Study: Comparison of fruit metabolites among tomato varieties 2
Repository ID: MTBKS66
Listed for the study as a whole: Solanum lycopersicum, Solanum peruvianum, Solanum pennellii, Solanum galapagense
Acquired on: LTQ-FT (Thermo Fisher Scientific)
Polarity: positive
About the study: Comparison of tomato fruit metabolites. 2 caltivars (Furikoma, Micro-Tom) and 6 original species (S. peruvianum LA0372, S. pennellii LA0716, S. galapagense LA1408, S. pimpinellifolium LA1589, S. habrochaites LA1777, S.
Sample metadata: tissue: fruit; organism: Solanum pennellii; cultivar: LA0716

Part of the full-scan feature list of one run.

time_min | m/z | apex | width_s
48.00 | 485.305 | 4.3e4 | 19
48.00 | 332.678 | 4.0e4 | 11
48.00 | 878.357 | 3.2e4 | 17
48.00 | 521.353 | 2.6e4 | 23
48.00 | 1043.562 | 2.5e4 | 17
48.00 | 1005.640 | 2.3e4 | 10
48.00 | 1111.560 | 1.7e4 | 40
48.00 | 708.054 | 1.3e4 | 10
48.03 | 1036.687 | 6.4e4 | 15
48.03 | 880.354 | 4.0e4 | 17
48.03 | 1022.696 | 3.0e4 | 13
48.03 | 1061.579 | 3.0e4 | 17
48.03 | 737.499 | 2.9e4 | 13
48.03 | 485.319 | 2.1e4 | 12
48.03 | 587.393 | 1.6e4 | 12
48.07 | 1027.626 | 9.8e4 | 15
48.07 | 401.256 | 3.1e4 | 40
48.13 | 236.184 | 9.1e4 | 34
48.13 | 380.037 | 1.4e4 | 21
48.16 | 376.043 | 4.5e4 | 107
48.16 | 266.233 | 1.8e4 | 25
48.19 | 380.034 | 1.8e5 | 126
48.19 | 1139.664 | 6.8e4 | 107
48.19 | 355.285 | 4.0e4 | 11
48.19 | 469.356 | 3.3e4 | 24
48.19 | 419.317 | 2.3e4 | 38
48.19 | 1228.835 | 1.9e4 | 11
48.19 | 811.925 | 1.4e4 | 18
48.19 | 1008.682 | 1.2e4 | 17
48.23 | 1123.689 | 1.4e5 | 111
48.23 | 609.271 | 6.5e4 | 36
48.23 | 1029.589 | 5.0e4 | 13
48.23 | 994.639 | 3.8e4 | 11
48.23 | 1013.612 | 3.6e4 | 15
48.23 | 1097.587 | 3.5e4 | 13
48.23 | 337.275 | 3.0e4 | 11
48.23 | 308.002 | 2.9e4 | 18
48.23 | 309.999 | 2.3e4 | 69
48.23 | 649.562 | 2.1e4 | 13
48.23 | 999.593 | 1.9e4 | 7
